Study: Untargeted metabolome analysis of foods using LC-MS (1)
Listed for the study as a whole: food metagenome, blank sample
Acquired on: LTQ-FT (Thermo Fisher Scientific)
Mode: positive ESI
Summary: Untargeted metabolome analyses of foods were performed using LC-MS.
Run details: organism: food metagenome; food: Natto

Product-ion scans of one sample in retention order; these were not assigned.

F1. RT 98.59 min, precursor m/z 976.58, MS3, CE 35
| m/z | rel. int. |
|---|---|
| 653.5925 | 999 |
| 817.4296 | 797 |
| 639.5614 | 774 |
| 958.5497 | 685 |
| 748.4131 | 611 |
| 617.4033 | 605 |
| 845.5858 | 571 |
| 863.4935 | 330 |
| 747.2505 | 325 |
| 861.7836 | 293 |
| 732.4125 | 288 |
| 948.6253 | 233 |
| 835.7090 | 201 |
| 518.1214 | 194 |

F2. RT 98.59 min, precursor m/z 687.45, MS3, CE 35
| m/z | rel. int. |
|---|---|
| 442.1881 | 999 |
| 443.0977 | 651 |
| 555.2767 | 617 |
| 669.4644 | 418 |
| 425.3940 | 372 |
| 556.4161 | 333 |
| 668.6749 | 285 |
| 424.0499 | 266 |
| 415.5390 | 146 |
| 536.5040 | 143 |
| 410.5422 | 126 |
| 509.8452 | 125 |
| 551.8955 | 116 |
| 329.0659 | 108 |

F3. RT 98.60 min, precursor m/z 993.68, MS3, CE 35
| m/z | rel. int. |
|---|---|
| 668.4094 | 999 |
| 880.4325 | 757 |
| 765.1467 | 614 |
| 878.3446 | 522 |
| 861.5394 | 515 |
| 975.7545 | 488 |
| 862.5741 | 456 |
| 669.5807 | 433 |
| 670.5218 | 335 |
| 852.1724 | 252 |
| 844.2258 | 249 |
| 504.5173 | 185 |
| 974.6075 | 184 |
| 852.9877 | 177 |

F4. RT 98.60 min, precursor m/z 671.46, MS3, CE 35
| m/z | rel. int. |
|---|---|
| 427.2766 | 999 |
| 540.2609 | 400 |
| 441.1960 | 371 |
| 653.4647 | 281 |
| 522.3494 | 216 |
| 409.2785 | 204 |
| 328.1006 | 167 |
| 493.9626 | 145 |
| 381.2419 | 141 |
| 360.3691 | 124 |
| 572.4756 | 113 |
| 283.0553 | 72 |
| 635.5715 | 72 |
| 459.0581 | 67 |

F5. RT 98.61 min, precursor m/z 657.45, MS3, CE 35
| m/z | rel. int. |
|---|---|
| 526.3391 | 999 |
| 413.3005 | 898 |
| 508.2949 | 330 |
| 300.1920 | 272 |
| 639.3406 | 253 |
| 367.4181 | 238 |
| 395.0090 | 154 |
| 568.3104 | 153 |
| 480.1562 | 134 |
| 498.4164 | 130 |
| 455.4225 | 116 |
| 201.1863 | 114 |
| 368.1603 | 106 |
| 480.8816 | 96 |

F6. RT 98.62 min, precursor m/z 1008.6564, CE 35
| m/z | rel. int. |
|---|---|
| 686.4938 | 999 |
| 992.6029 | 779 |
| 687.4526 | 726 |
| 685.5181 | 430 |
| 879.4469 | 304 |
| 991.7249 | 298 |
| 897.5662 | 265 |
| 878.4087 | 201 |
| 569.3156 | 191 |
| 668.4465 | 191 |
| 851.5439 | 175 |
| 896.5107 | 172 |
| 850.4685 | 156 |
| 669.5026 | 146 |

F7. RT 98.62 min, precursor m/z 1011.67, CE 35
| m/z | rel. int. |
|---|---|
| 993.7461 | 999 |
| 687.5311 | 834 |
| 688.5581 | 565 |
| 686.6625 | 500 |
| 880.5208 | 383 |
| 898.5929 | 338 |
| 993.0225 | 334 |
| 685.8298 | 196 |
| 570.3668 | 175 |
| 852.5121 | 173 |
| 879.4524 | 156 |
| 766.1901 | 154 |
| 668.9153 | 143 |
| 669.6734 | 142 |

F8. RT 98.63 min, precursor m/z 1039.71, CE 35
| m/z | rel. int. |
|---|---|
| 1021.6836 | 999 |
| 1020.8635 | 894 |
| 889.6307 | 197 |
| 924.4773 | 187 |
| 812.5564 | 166 |
| 1002.4023 | 152 |
| 685.5872 | 118 |
| 688.4853 | 108 |
| 615.6337 | 104 |
| 686.5610 | 104 |
| 442.1777 | 98 |
| 580.5377 | 96 |
| 795.5469 | 94 |
| 662.0177 | 83 |

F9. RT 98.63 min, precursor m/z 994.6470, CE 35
| m/z | rel. int. |
|---|---|
| 657.4281 | 999 |
| 976.6277 | 757 |
| 671.4155 | 687 |
| 977.6703 | 573 |
| 863.3754 | 372 |
| 881.3822 | 350 |
| 658.4039 | 283 |
| 653.2888 | 258 |
| 672.5526 | 239 |
| 864.5691 | 223 |
| 685.4011 | 201 |
| 836.4867 | 187 |
| 835.3831 | 184 |
| 882.5576 | 139 |

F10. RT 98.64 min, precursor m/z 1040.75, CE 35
| m/z | rel. int. |
|---|---|
| 703.4245 | 999 |
| 1022.5543 | 547 |
| 927.5348 | 157 |
| 881.4463 | 121 |
| 685.4095 | 105 |
| 582.3639 | 104 |
| 909.7134 | 94 |
| 812.3500 | 84 |
| 459.1116 | 83 |
| 778.4003 | 83 |
| 796.5521 | 80 |
| 681.4000 | 78 |
| 554.2474 | 73 |
| 600.4647 | 70 |

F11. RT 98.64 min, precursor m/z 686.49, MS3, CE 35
| m/z | rel. int. |
|---|---|
| 555.3846 | 999 |
| 442.3911 | 970 |
| 441.3170 | 713 |
| 537.2880 | 418 |
| 668.7183 | 395 |
| 668.0683 | 352 |
| 424.2969 | 275 |
| 460.3264 | 247 |
| 527.3888 | 213 |
| 423.2831 | 208 |
| 509.1138 | 206 |
| 554.4336 | 186 |
| 456.1285 | 170 |
| 455.3317 | 170 |

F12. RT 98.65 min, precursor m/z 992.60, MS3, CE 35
| m/z | rel. int. |
|---|---|
| 974.5522 | 999 |
| 669.4756 | 903 |
| 668.4473 | 587 |
| 632.2964 | 395 |
| 667.4886 | 340 |
| 860.6699 | 321 |
| 747.6052 | 291 |
| 879.3837 | 282 |
| 763.4351 | 267 |
| 633.2430 | 252 |
| 861.7223 | 226 |
| 650.5334 | 222 |
| 833.4027 | 216 |
| 651.3190 | 201 |

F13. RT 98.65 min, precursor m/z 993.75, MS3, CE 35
| m/z | rel. int. |
|---|---|
| 975.5996 | 999 |
| 880.3872 | 988 |
| 670.5878 | 889 |
| 862.7634 | 795 |
| 669.2689 | 593 |
| 781.8102 | 573 |
| 894.7452 | 538 |
| 438.5429 | 408 |
| 520.6605 | 390 |
| 570.9468 | 382 |
| 861.6396 | 368 |
| 421.1000 | 365 |
| 906.4108 | 346 |
| 765.1228 | 336 |

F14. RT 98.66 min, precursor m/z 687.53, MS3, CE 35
| m/z | rel. int. |
|---|---|
| 556.4194 | 999 |
| 456.9539 | 656 |
| 442.4074 | 641 |
| 669.7316 | 467 |
| 396.2896 | 393 |
| 537.5355 | 325 |
| 443.3145 | 302 |
| 397.5063 | 282 |
| 510.3125 | 272 |
| 425.2089 | 243 |
| 202.4710 | 233 |
| 528.3398 | 232 |
| 441.1329 | 198 |
| 395.3837 | 191 |

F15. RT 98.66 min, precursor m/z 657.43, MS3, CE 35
| m/z | rel. int. |
|---|---|
| 413.3947 | 999 |
| 526.2278 | 893 |
| 639.5131 | 818 |
| 394.8599 | 811 |
| 508.2579 | 737 |
| 367.0700 | 533 |
| 480.2753 | 460 |
| 498.2436 | 340 |
| 463.0549 | 204 |
| 431.0634 | 191 |
| 425.2281 | 170 |
| 455.1500 | 167 |
| 295.2981 | 164 |
| 340.0940 | 161 |

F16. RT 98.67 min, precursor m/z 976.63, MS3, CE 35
| m/z | rel. int. |
|---|---|
| 958.3481 | 999 |
| 639.4651 | 715 |
| 748.3077 | 655 |
| 732.5405 | 456 |
| 959.0762 | 379 |
| 554.4541 | 354 |
| 845.4577 | 342 |
| 863.3880 | 328 |
| 827.6693 | 289 |
| 904.9797 | 247 |
| 617.2587 | 231 |
| 800.6260 | 205 |
| 889.5548 | 187 |
| 835.4685 | 175 |

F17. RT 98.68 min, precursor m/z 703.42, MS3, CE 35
| m/z | rel. int. |
|---|---|
| 441.1068 | 999 |
| 572.1685 | 844 |
| 685.5505 | 833 |
| 459.3331 | 792 |
| 244.9825 | 703 |
| 473.5079 | 571 |
| 226.8106 | 512 |
| 360.3660 | 374 |
| 657.1123 | 334 |
| 228.9468 | 333 |
| 526.2918 | 324 |
| 646.0603 | 320 |
| 496.4374 | 313 |
| 346.2416 | 304 |

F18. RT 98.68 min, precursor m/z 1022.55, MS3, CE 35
| m/z | rel. int. |
|---|---|
| 778.3566 | 999 |
| 891.4854 | 625 |
| 812.2946 | 452 |
| 881.4122 | 433 |
| 873.1096 | 426 |
| 863.3893 | 400 |
| 1004.6198 | 354 |
| 546.5984 | 330 |
| 907.2164 | 328 |
| 1005.5901 | 274 |
| 535.8735 | 208 |
| 519.7677 | 203 |
| 938.3214 | 185 |
| 662.6270 | 179 |

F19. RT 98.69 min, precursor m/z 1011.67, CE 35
| m/z | rel. int. |
|---|---|
| 993.7480 | 999 |
| 688.4670 | 719 |
| 687.4767 | 633 |
| 686.5198 | 604 |
| 880.5465 | 305 |
| 898.6300 | 264 |
| 992.9061 | 234 |
| 879.6412 | 209 |
| 685.5189 | 205 |
| 669.4771 | 164 |
| 668.4312 | 150 |
| 783.7449 | 145 |
| 670.4952 | 134 |
| 851.5116 | 132 |

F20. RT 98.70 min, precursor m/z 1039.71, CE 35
| m/z | rel. int. |
|---|---|
| 1021.3682 | 999 |
| 1021.9742 | 504 |
| 580.6261 | 268 |
| 679.6727 | 248 |
| 777.3757 | 196 |
| 600.0825 | 161 |
| 529.4241 | 160 |
| 794.3975 | 153 |
| 697.5540 | 144 |
| 668.2180 | 110 |
| 1011.4806 | 93 |
| 651.3340 | 90 |
| 653.3356 | 90 |
| 326.9310 | 85 |

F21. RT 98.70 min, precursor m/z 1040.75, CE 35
| m/z | rel. int. |
|---|---|
| 703.3639 | 999 |
| 1022.4014 | 554 |
| 909.4911 | 206 |
| 582.2860 | 204 |
| 600.3430 | 172 |
| 685.3927 | 147 |
| 572.2462 | 130 |
| 927.4242 | 122 |
| 812.5918 | 120 |
| 881.4868 | 119 |
| 681.2898 | 99 |
| 459.3646 | 95 |
| 413.3340 | 95 |
| 588.4519 | 82 |

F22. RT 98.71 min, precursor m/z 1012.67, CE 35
| m/z | rel. int. |
|---|---|
| 994.5448 | 999 |
| 688.4295 | 802 |
| 687.5592 | 409 |
| 689.4785 | 354 |
| 686.4055 | 286 |
| 881.5269 | 258 |
| 571.2865 | 226 |
| 685.5419 | 220 |
| 899.7074 | 193 |
| 898.4507 | 182 |
| 671.4839 | 132 |
| 440.2051 | 129 |
| 720.4269 | 126 |
| 863.3860 | 115 |

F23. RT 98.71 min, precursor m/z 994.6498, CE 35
| m/z | rel. int. |
|---|---|
| 657.3671 | 999 |
| 977.6284 | 921 |
| 658.4016 | 581 |
| 976.5295 | 567 |
| 835.5399 | 368 |
| 685.5749 | 331 |
| 671.6106 | 310 |
| 864.4366 | 293 |
| 882.4894 | 281 |
| 863.6637 | 275 |
| 672.5004 | 259 |
| 881.4453 | 251 |
| 767.5316 | 209 |
| 766.2729 | 207 |

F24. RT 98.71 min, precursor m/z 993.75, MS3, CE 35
| m/z | rel. int. |
|---|---|
| 975.3995 | 999 |
| 670.5740 | 980 |
| 534.0990 | 759 |
| 834.5259 | 709 |
| 632.0376 | 567 |
| 862.5428 | 566 |
| 667.3542 | 546 |
| 852.7096 | 407 |
| 669.5583 | 400 |
| 861.7280 | 374 |
| 764.6693 | 373 |
| 947.7408 | 363 |
| 880.4104 | 351 |
| 535.3800 | 343 |

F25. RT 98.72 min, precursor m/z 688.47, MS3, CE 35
| m/z | rel. int. |
|---|---|
| 443.2952 | 999 |
| 510.1102 | 585 |
| 444.3271 | 556 |
| 457.4099 | 433 |
| 442.3208 | 432 |
| 441.1579 | 394 |
| 538.3705 | 385 |
| 670.6865 | 345 |
| 228.1512 | 345 |
| 227.3571 | 314 |
| 396.5103 | 273 |
| 456.1202 | 235 |
| 328.1880 | 220 |
| 669.9660 | 216 |

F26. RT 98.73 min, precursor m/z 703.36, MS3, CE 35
| m/z | rel. int. |
|---|---|
| 572.3987 | 999 |
| 459.1132 | 892 |
| 441.2637 | 888 |
| 685.4846 | 581 |
| 554.0991 | 368 |
| 526.1505 | 346 |
| 413.1370 | 308 |
| 395.3872 | 293 |
| 360.2043 | 230 |
| 328.4108 | 196 |
| 527.3237 | 196 |
| 473.1746 | 195 |
| 378.2678 | 144 |
| 245.0534 | 142 |

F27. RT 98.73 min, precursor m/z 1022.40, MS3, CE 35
| m/z | rel. int. |
|---|---|
| 812.7257 | 999 |
| 1004.6791 | 545 |
| 685.2979 | 352 |
| 634.3999 | 337 |
| 662.2103 | 271 |
| 863.4866 | 243 |
| 473.2319 | 234 |
| 774.8386 | 231 |
| 793.3657 | 223 |
| 441.2144 | 161 |
| 764.3686 | 128 |
| 388.5889 | 90 |

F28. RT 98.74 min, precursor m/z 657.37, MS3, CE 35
| m/z | rel. int. |
|---|---|
| 413.1783 | 999 |
| 508.5723 | 482 |
| 639.5046 | 327 |
| 526.2508 | 299 |
| 431.3751 | 256 |
| 507.9294 | 251 |
| 480.2625 | 234 |
| 227.3036 | 215 |
| 395.2476 | 204 |
| 342.1551 | 201 |
| 481.2265 | 145 |
| 479.6395 | 127 |
| 621.4277 | 123 |
| 254.3192 | 96 |

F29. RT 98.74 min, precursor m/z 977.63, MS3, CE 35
| m/z | rel. int. |
|---|---|
| 635.5521 | 999 |
| 846.3216 | 663 |
| 818.4863 | 656 |
| 621.5818 | 586 |
| 836.9400 | 554 |
| 668.8654 | 493 |
| 748.5495 | 476 |
| 367.2481 | 461 |
| 413.4574 | 416 |
| 640.6406 | 401 |
| 366.3535 | 347 |
| 434.1827 | 337 |
| 678.3993 | 304 |
| 670.6118 | 271 |

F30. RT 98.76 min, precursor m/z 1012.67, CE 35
| m/z | rel. int. |
|---|---|
| 994.6697 | 999 |
| 689.3716 | 508 |
| 688.4894 | 477 |
| 687.4995 | 449 |
| 686.2610 | 209 |
| 899.6541 | 201 |
| 881.4520 | 188 |
| 880.8184 | 182 |
| 852.6423 | 148 |
| 784.7078 | 146 |
| 853.5129 | 123 |
| 897.6780 | 114 |
| 669.5518 | 112 |
| 557.3894 | 111 |
